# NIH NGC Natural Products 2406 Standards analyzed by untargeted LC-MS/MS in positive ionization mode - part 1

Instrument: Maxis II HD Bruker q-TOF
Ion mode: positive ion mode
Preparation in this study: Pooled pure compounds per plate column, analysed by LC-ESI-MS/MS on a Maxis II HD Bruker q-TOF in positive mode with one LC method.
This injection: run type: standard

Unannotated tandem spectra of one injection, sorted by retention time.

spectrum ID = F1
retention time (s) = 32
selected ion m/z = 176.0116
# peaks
76.9992 ... 10.6
86.0062 ... 50.5
95.0104 ... 100.0
95.9968 ... 7.9
104.0167 ... 29.1
107.0016 ... 10.6
109.9895 ... 12.1
116.0076 ... 30.2
125.0138 ... 9.1
146.0099 ... 14.9

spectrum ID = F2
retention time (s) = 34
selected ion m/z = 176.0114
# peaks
86.0028 ... 30.6
95.0107 ... 100.0
95.9949 ... 4.5
103.9224 ... 7.0
104.0155 ... 37.3
116.0071 ... 30.2
116.1330 ... 3.6
125.0132 ... 18.5
136.9601 ... 6.0
138.9576 ... 4.0

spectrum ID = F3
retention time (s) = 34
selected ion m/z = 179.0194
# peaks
101.0048 ... 100.0
119.0126 ... 5.8
140.0135 ... 26.1
142.9779 ... 3.9
159.0101 ... 29.7

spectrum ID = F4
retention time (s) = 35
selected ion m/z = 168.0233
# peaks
88.0138 ... 25.6
91.9865 ... 36.8
99.0136 ... 35.9
100.0039 ... 80.9
101.0111 ... 34.5
102.0002 ... 100.0
108.0193 ... 55.9
109.0099 ... 66.9
119.0092 ... 19.2
138.0201 ... 21.4

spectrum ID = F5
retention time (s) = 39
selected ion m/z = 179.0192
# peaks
90.9840 ... 6.4
101.0058 ... 100.0
140.0101 ... 23.2
142.9750 ... 17.5
143.0144 ... 9.3
143.9821 ... 4.7
159.0058 ... 13.0

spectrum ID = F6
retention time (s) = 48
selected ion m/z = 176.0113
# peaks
77.0025 ... 9.6
86.0059 ... 18.3
86.9944 ... 12.5
95.0108 ... 100.0
100.1145 ... 5.3
104.0167 ... 28.3
107.0056 ... 5.2
116.0074 ... 24.5
125.0134 ... 22.9
146.0103 ... 18.2

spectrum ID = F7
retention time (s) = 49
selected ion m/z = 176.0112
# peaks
77.0007 ... 30.9
77.9890 ... 15.8
86.0061 ... 53.5
95.0109 ... 100.0
96.0014 ... 30.4
104.0159 ... 63.7
107.0016 ... 27.4
116.0074 ... 85.9
125.0107 ... 10.5
137.1667 ... 8.4

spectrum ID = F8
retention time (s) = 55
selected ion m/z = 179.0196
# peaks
79.0440 ... 12.0
101.0043 ... 100.0
106.0116 ... 11.8
106.9930 ... 7.3
122.9587 ... 8.4
124.9673 ... 9.1
140.0112 ... 14.6
142.9767 ... 38.7
159.0060 ... 19.7
160.0163 ... 7.6

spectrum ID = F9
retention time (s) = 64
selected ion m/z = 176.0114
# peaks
76.9995 ... 19.6
86.0059 ... 28.3
86.9959 ... 21.6
95.0093 ... 100.0
96.0121 ... 25.0
104.0158 ... 96.9
105.0170 ... 12.8
109.9916 ... 10.1
116.0063 ... 43.3
125.0126 ... 10.9

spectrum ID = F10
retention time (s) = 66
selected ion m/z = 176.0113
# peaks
86.0045 ... 35.4
86.9940 ... 19.4
95.0091 ... 100.0
95.9997 ... 5.6
104.0146 ... 56.2
116.0050 ... 11.7
117.0102 ... 5.1
117.9968 ... 4.8
125.0126 ... 15.5
146.0073 ... 12.2

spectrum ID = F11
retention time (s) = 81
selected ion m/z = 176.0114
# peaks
76.9983 ... 21.0
86.0045 ... 57.5
86.9922 ... 12.4
95.0095 ... 100.0
95.9991 ... 12.4
98.9945 ... 7.4
104.0148 ... 23.7
107.0031 ... 7.3
116.0068 ... 24.3
125.0103 ... 14.5

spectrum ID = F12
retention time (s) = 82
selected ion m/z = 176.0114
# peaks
76.9978 ... 17.4
86.0055 ... 40.4
86.9994 ... 9.8
95.0104 ... 100.0
96.0029 ... 25.2
97.9949 ... 15.1
104.0142 ... 42.0
107.0010 ... 13.8
116.0066 ... 74.2
146.0072 ... 30.7

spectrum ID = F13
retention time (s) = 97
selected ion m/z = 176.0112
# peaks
72.9929 ... 7.1
77.9708 ... 6.1
86.0035 ... 44.5
86.9934 ... 15.8
95.0083 ... 100.0
96.0051 ... 21.5
104.0152 ... 71.7
106.9997 ... 12.5
116.0067 ... 56.7
146.0092 ... 11.2

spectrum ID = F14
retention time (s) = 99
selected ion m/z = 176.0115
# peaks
84.9835 ... 5.8
86.0042 ... 36.2
86.9934 ... 20.0
95.0092 ... 100.0
96.0008 ... 7.7
104.0143 ... 43.5
107.9896 ... 7.0
109.9330 ... 5.7
116.0061 ... 13.7
146.0064 ... 6.8

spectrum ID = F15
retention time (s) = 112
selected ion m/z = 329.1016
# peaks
105.0705 ... 16.2
150.0936 ... 21.7
171.0825 ... 27.2
200.1129 ... 14.7
201.1236 ... 16.0
212.1037 ... 13.1
216.1418 ... 11.8
223.1308 ... 20.6
232.1008 ... 15.9
232.1368 ... 100.0

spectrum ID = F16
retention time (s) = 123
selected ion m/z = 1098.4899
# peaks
137.0598 ... 38.1
151.0760 ... 17.5
161.0589 ... 19.9
163.0748 ... 41.3
181.0854 ... 24.7
189.0909 ... 30.3
207.1006 ... 70.4
291.1223 ... 18.0
331.1534 ... 100.0
343.1546 ... 24.7

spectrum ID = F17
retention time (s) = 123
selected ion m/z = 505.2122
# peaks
105.0700 ... 12.8
137.0594 ... 100.0
138.0630 ... 6.3
151.0755 ... 11.1
161.0618 ... 7.8
164.0495 ... 11.9
175.0731 ... 6.3
179.0718 ... 24.4
193.0909 ... 6.4
343.1483 ... 8.2

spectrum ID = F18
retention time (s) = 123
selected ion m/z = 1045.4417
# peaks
137.0596 ... 42.0
151.0744 ... 8.6
163.0729 ... 16.2
167.0696 ... 8.7
189.0880 ... 12.8
249.1119 ... 100.0
250.1162 ... 7.8
267.1184 ... 8.8
297.1127 ... 7.8
309.1252 ... 9.8

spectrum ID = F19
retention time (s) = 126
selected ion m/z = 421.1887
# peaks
115.0553 ... 10.3
142.0788 ... 10.2
143.0833 ... 15.6
161.0950 ... 12.6
171.0706 ... 10.4
184.0307 ... 9.0
187.0773 ... 15.6
188.0881 ... 8.8
215.1298 ... 11.9
249.1111 ... 100.0

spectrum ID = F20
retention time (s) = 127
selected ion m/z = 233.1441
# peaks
147.0661 ... 9.7
149.0842 ... 14.8
161.0815 ... 8.5
165.0724 ... 8.6
179.0830 ... 10.8
192.0976 ... 8.2
200.1088 ... 13.8
207.1139 ... 22.3
215.1308 ... 100.0
216.1380 ... 8.0

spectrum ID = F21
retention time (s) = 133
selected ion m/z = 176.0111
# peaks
76.9993 ... 17.4
86.0057 ... 45.1
86.9964 ... 26.5
95.0105 ... 100.0
104.0158 ... 24.6
108.9970 ... 8.6
109.9884 ... 7.5
116.0068 ... 31.6
125.0107 ... 8.7
146.0093 ... 11.3

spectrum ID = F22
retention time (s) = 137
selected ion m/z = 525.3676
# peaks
81.0712 ... 64.0
95.0863 ... 38.2
107.0843 ... 25.2
109.1016 ... 50.6
123.1172 ... 42.4
135.1164 ... 36.3
138.0648 ... 23.6
291.2675 ... 100.0
309.2785 ... 52.8
429.2543 ... 25.1

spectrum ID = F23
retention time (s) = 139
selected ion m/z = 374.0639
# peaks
185.9997 ... 18.6
195.0118 ... 39.3
196.0196 ... 38.0
203.0304 ... 11.2
217.0144 ... 11.9
224.0238 ... 55.2
226.0209 ... 24.2
233.0291 ... 100.0
254.0225 ... 30.6
367.9912 ... 18.8

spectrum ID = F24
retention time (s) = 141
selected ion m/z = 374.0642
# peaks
81.0697 ... 15.7
149.0183 ... 24.6
186.0096 ... 27.0
195.0120 ... 24.8
196.0180 ... 13.6
211.1712 ... 15.2
217.0180 ... 16.9
224.0259 ... 17.2
233.0285 ... 100.0
266.0447 ... 13.8

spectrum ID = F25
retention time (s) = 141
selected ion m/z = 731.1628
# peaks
317.0245 ... 31.5
326.0253 ... 65.8
332.0445 ... 27.7
334.0412 ... 29.3
341.0496 ... 100.0
342.0515 ... 15.1
488.0755 ... 49.6
488.5790 ... 41.8
569.0992 ... 42.1
650.6271 ... 25.1

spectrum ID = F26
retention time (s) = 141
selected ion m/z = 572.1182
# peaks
297.0368 ... 9.9
317.0262 ... 19.3
325.0403 ... 6.4
326.0258 ... 47.4
332.0471 ... 16.6
334.0403 ... 22.5
341.0500 ... 100.0
342.0569 ... 9.4
373.0237 ... 5.1
391.0348 ... 9.8

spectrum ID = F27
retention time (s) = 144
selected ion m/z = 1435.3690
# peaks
302.0423 ... 1.2
317.0659 ... 51.8
318.0699 ... 9.6
319.0706 ... 1.7
479.1194 ... 100.0
480.1234 ... 22.2
481.1251 ... 3.0

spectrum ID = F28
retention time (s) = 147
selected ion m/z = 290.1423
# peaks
131.0743 ... 14.9
136.0775 ... 81.6
164.0735 ... 29.1
218.0820 ... 55.3
226.1205 ... 15.5
228.0700 ... 14.2
243.0828 ... 18.4
272.1291 ... 100.0
273.1358 ... 15.2
290.1392 ... 37.0

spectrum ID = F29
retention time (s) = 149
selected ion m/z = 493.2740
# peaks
162.0934 ... 10.8
223.1103 ... 11.7
249.1269 ... 9.0
356.1550 ... 4.6
429.2605 ... 7.1
457.2472 ... 100.0
458.2520 ... 17.5
475.2588 ... 18.9
476.2707 ... 6.6
493.2731 ... 21.6

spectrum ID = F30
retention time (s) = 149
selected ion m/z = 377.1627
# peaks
153.0547 ... 24.1
179.0314 ... 8.9
205.0496 ... 29.4
233.0477 ... 29.4
235.0622 ... 49.9
274.0792 ... 5.3
305.1001 ... 100.0
306.1041 ... 13.5
359.1454 ... 16.5
377.1591 ... 36.2

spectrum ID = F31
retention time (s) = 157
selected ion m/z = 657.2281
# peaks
129.0693 ... 18.0
135.0459 ... 100.0
157.0660 ... 17.7
181.0860 ... 48.2
185.0598 ... 21.3
203.0718 ... 20.2
231.0672 ... 64.2
381.1360 ... 20.6
399.1450 ... 88.3
400.1476 ... 25.3

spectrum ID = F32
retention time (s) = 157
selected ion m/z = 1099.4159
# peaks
149.0968 ... 30.0
167.1091 ... 4.1
193.0500 ... 100.0
194.0544 ... 9.2
251.0880 ... 3.7
293.1385 ... 5.7
311.1462 ... 6.9
503.1883 ... 30.3
504.1969 ... 7.2
521.2078 ... 6.7

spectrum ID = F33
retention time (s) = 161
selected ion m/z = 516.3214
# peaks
95.0864 ... 9.1
107.0873 ... 17.9
109.1022 ... 19.9
135.1163 ... 29.2
149.0967 ... 30.6
153.1278 ... 100.0
154.1308 ... 10.4
167.1094 ... 7.8
311.1472 ... 14.5
329.1595 ... 11.6

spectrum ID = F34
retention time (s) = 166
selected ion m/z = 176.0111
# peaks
76.9988 ... 7.0
85.9899 ... 13.4
86.0053 ... 46.5
95.0095 ... 100.0
96.0035 ... 9.7
104.0138 ... 39.8
107.0041 ... 7.9
116.0075 ... 14.9
125.0110 ... 33.8
146.0076 ... 15.3

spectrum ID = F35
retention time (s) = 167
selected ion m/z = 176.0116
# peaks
86.0045 ... 17.8
86.9942 ... 19.5
95.0096 ... 100.0
95.1180 ... 5.1
96.0069 ... 8.4
104.0147 ... 36.8
113.0253 ... 5.1
116.0059 ... 33.5
125.0088 ... 16.0
146.0055 ... 8.7

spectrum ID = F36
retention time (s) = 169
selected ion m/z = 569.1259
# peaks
134.9786 ... 48.4
152.9902 ... 82.8
171.0001 ... 33.7
281.1060 ... 32.7
299.1140 ... 100.0
341.1090 ... 68.9
359.1207 ... 72.3
377.1306 ... 18.6
419.1246 ... 43.3
437.1316 ... 25.6

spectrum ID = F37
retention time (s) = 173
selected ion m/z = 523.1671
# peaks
79.0228 ... 9.5
201.0549 ... 100.0
202.0595 ... 8.9
215.0326 ... 7.4
245.0457 ... 29.2
298.0812 ... 10.0
313.0695 ... 5.1
329.1022 ... 10.3
413.1247 ... 22.4
414.1267 ... 6.4

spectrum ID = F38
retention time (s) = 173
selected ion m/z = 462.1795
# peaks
143.0504 ... 5.3
145.0649 ... 5.6
171.0458 ... 4.5
189.0564 ... 2.7
201.0543 ... 100.0
202.0559 ... 10.3
215.0354 ... 2.9
245.0461 ... 17.2
299.0709 ... 3.1
328.0963 ... 2.6

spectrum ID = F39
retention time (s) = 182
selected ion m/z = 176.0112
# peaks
77.9895 ... 6.1
86.0055 ... 20.4
86.9954 ... 7.1
95.0103 ... 100.0
96.0040 ... 3.7
104.0158 ... 29.7
116.0057 ... 16.1
116.9980 ... 4.4
125.0138 ... 7.3
146.0062 ... 6.5

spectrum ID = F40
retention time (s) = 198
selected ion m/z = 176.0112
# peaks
77.9884 ... 5.9
86.0048 ... 40.9
87.0013 ... 5.2
95.0092 ... 100.0
95.9951 ... 5.1
104.0141 ... 33.7
105.0100 ... 4.6
116.0057 ... 28.2
125.0123 ... 20.1
146.0073 ... 8.8

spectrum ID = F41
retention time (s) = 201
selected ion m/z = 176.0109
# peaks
76.9987 ... 12.5
86.0044 ... 25.2
86.9894 ... 4.7
95.0097 ... 100.0
96.0017 ... 11.5
104.0138 ... 37.5
116.0070 ... 23.2
118.0002 ... 5.6
125.0109 ... 13.9
146.0070 ... 18.1

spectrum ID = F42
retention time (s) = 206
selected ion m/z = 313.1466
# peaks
91.0538 ... 15.6
93.0443 ... 3.8
95.0496 ... 3.7
95.0871 ... 5.5
107.0517 ... 19.5
109.0662 ... 4.2
163.0393 ... 100.0
164.0406 ... 14.1
175.0400 ... 5.6
217.0851 ... 3.5

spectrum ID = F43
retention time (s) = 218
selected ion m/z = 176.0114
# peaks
78.9953 ... 4.7
86.0041 ... 13.6
86.9979 ... 9.6
94.9349 ... 6.6
95.0100 ... 100.0
96.0017 ... 15.2
104.0168 ... 38.8
116.0076 ... 43.8
125.0132 ... 7.9
146.0063 ... 8.4

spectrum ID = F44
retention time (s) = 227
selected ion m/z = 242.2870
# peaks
90.9528 ... 11.2
194.0690 ... 4.7
196.1041 ... 3.9
242.2881 ... 100.0

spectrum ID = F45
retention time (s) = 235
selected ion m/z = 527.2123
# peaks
81.0695 ... 21.2
91.0552 ... 11.2
105.0706 ... 21.5
107.0823 ... 15.9
135.0830 ... 9.7
142.0531 ... 11.9
163.0403 ... 100.0
164.0453 ... 13.2
185.1363 ... 12.9
278.0084 ... 11.4

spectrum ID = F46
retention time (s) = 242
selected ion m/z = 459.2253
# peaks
79.0234 ... 11.3
97.0661 ... 11.4
109.1036 ... 12.4
149.1321 ... 11.1
163.0388 ... 100.0
173.1324 ... 16.5
175.1463 ... 10.7
201.1620 ... 11.0
219.1799 ... 14.4
381.2082 ... 54.5

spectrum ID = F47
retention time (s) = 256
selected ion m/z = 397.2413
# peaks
105.0684 ... 10.7
107.0531 ... 7.9
119.0487 ... 6.4
119.0848 ... 14.6
131.0870 ... 12.2
133.0997 ... 7.7
145.1018 ... 7.2
161.1375 ... 7.7
163.0388 ... 100.0
164.0414 ... 7.3

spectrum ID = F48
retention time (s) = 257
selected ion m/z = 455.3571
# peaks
151.0744 ... 17.4
181.0488 ... 38.3
189.1607 ... 22.1
193.0244 ... 18.8
195.0296 ... 100.0
196.0326 ... 34.1
203.1822 ... 26.6
219.0590 ... 23.6
251.0932 ... 34.4
329.1780 ... 27.5

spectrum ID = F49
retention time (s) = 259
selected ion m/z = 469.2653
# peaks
119.0857 ... 3.0
147.1186 ... 2.9
193.0133 ... 13.1
195.0285 ... 100.0
196.0320 ... 3.2
211.0237 ... 4.6
219.1739 ... 17.6
220.1776 ... 2.9
251.0917 ... 11.3
469.2590 ... 4.3

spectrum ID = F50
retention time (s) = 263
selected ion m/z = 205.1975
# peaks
79.0565 ... 24.0
91.0568 ... 15.0
92.0575 ... 14.3
93.0701 ... 24.7
105.0478 ... 30.6
105.0709 ... 34.4
107.0865 ... 100.0
119.0591 ... 15.7
135.1175 ... 17.8
149.1310 ... 84.4

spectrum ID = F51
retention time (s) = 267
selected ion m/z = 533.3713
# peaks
79.0218 ... 100.0
107.0868 ... 23.8
145.1025 ... 22.5
159.1191 ... 22.6
195.0292 ... 36.7
201.1620 ... 28.1
203.1802 ... 20.8
251.0951 ... 45.4
409.3502 ... 54.4
437.3356 ... 28.2

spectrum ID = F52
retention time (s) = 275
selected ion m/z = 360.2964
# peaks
79.0229 ... 100.0
81.0717 ... 14.3
86.0628 ... 11.1
97.0655 ... 12.8
107.0881 ... 12.7
128.1084 ... 18.7
135.1169 ... 13.4
265.2533 ... 27.1
282.2790 ... 80.3
283.2810 ... 36.8

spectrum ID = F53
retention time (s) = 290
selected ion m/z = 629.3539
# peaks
81.0715 ... 13.8
113.0236 ... 13.8
163.0397 ... 100.0
164.0429 ... 11.1
175.0407 ... 80.1
176.0449 ... 10.1
297.0769 ... 50.5
298.0775 ... 9.9
299.1645 ... 22.6
325.0719 ... 13.8

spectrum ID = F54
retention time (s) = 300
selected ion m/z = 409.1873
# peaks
89.0427 ... 6.3
116.0530 ... 59.1
117.0548 ... 2.7
128.1436 ... 10.2
130.0722 ... 3.1
148.0244 ... 3.6
172.1152 ... 100.0
173.1194 ... 7.8
175.1197 ... 2.4
204.0880 ... 77.0

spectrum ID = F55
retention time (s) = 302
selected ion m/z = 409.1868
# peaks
71.0884 ... 3.5
89.0440 ... 3.4
116.0540 ... 63.9
117.0512 ... 4.0
128.1446 ... 20.0
148.0273 ... 8.3
172.1155 ... 100.0
204.0269 ... 3.2
204.0859 ... 55.1
205.0938 ... 5.4

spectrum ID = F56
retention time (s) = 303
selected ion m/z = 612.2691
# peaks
72.0860 ... 9.0
89.0587 ... 9.1
91.0390 ... 10.0
116.0539 ... 30.2
165.0746 ... 7.8
172.1159 ... 100.0
204.0882 ... 70.5
236.0600 ... 20.3
430.3109 ... 9.7
529.2043 ... 7.2

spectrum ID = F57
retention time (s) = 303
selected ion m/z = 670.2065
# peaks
116.0528 ... 13.6
128.1449 ... 5.8
172.1159 ... 10.8
205.0060 ... 6.0
229.0405 ... 4.9
464.1079 ... 19.0
465.1115 ... 23.2
466.1111 ... 100.0
467.1107 ... 20.7
468.1075 ... 14.6

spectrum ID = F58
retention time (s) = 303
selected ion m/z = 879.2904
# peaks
116.0527 ... 23.7
118.0501 ... 1.7
172.1160 ... 46.0
173.1180 ... 5.3
286.0399 ... 3.9
471.1054 ... 100.0
472.1072 ... 16.1
473.0385 ... 1.8
473.1024 ... 23.5
474.0973 ... 1.7

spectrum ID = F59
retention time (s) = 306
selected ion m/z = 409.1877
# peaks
116.0549 ... 58.0
172.1146 ... 100.0
173.1134 ... 12.8
204.0903 ... 50.4
280.3011 ... 8.9
325.2133 ... 6.1
348.3199 ... 5.5
350.2354 ... 3.8
364.2854 ... 4.3
392.3884 ... 6.5

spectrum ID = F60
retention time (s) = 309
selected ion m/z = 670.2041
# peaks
116.0536 ... 7.2
128.1428 ... 7.0
172.1163 ... 9.0
205.0043 ... 10.6
281.0404 ... 5.4
464.1065 ... 11.0
465.1186 ... 8.6
466.1112 ... 100.0
467.1120 ... 20.5
468.1086 ... 18.4

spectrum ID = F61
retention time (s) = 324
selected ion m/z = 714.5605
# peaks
83.0862 ... 9.4
262.2543 ... 100.0
263.2550 ... 23.8
280.2641 ... 25.6
516.4791 ... 35.4
517.4855 ... 20.0
518.4933 ... 11.1
534.4799 ... 35.5
535.4879 ... 16.0
696.5408 ... 16.3

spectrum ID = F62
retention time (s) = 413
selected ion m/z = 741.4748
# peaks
251.0436 ... 18.7
383.1394 ... 45.4
439.2006 ... 50.9
440.2061 ... 15.7
495.2607 ... 61.0
496.2783 ... 22.5
551.3306 ... 30.2
607.3906 ... 46.3
663.4449 ... 100.0
664.4468 ... 31.0

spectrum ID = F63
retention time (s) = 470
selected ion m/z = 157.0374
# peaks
74.9384 ... 2.8
79.0222 ... 100.0
86.0053 ... 11.2
86.9948 ... 5.4
87.9184 ... 3.0
92.9510 ... 7.8
95.0113 ... 21.9
104.0149 ... 13.7
116.0091 ... 5.7
125.0094 ... 3.7

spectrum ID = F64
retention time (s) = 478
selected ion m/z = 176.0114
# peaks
76.9957 ... 5.6
86.0036 ... 34.0
86.9946 ... 13.0
95.0094 ... 100.0
95.9995 ... 19.8
104.0139 ... 49.6
107.0005 ... 10.2
116.0049 ... 34.1
125.0098 ... 20.4
146.0060 ... 7.7
